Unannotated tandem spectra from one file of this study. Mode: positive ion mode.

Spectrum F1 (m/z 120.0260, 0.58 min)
# mass	Intensity
102.0070	15
102.0142	100
120.0284	61

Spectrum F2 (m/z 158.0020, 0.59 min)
# mass	Intensity
102.0071	31
102.0147	77
106.9877	10
106.9946	31
110.0178	7
113.9599	17
113.9667	29
114.9725	7
120.0204	94
120.0282	100
125.0025	17
125.9878	28
128.9497	35
128.9628	13
129.9820	9
130.0098	67
130.0583	8
130.9673	9
137.9916	9
141.9609	13
148.0137	9
158.0046	25

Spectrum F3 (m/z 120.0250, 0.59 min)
# mass	Intensity
102.0123	36
102.0168	18
102.0230	5
112.0556	2
120.0248	100

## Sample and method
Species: Fungi
Instrument: Xevo G2-S QTof
Study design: Metabolomic survey of extracts from different fungal isolates from the Brazilian Amazon. Each run is a different isolate, so there is no designed comparison between groups.
Sample: method: reverse phase C18, positive ESI, Xevo G2-S QTof; medium: solid medium; extract: ethyl acetate, C18 solid phase extraction; material: fungal culture extract
Title: Metabolomic data of fungi from the Brazilian Amazon
Repository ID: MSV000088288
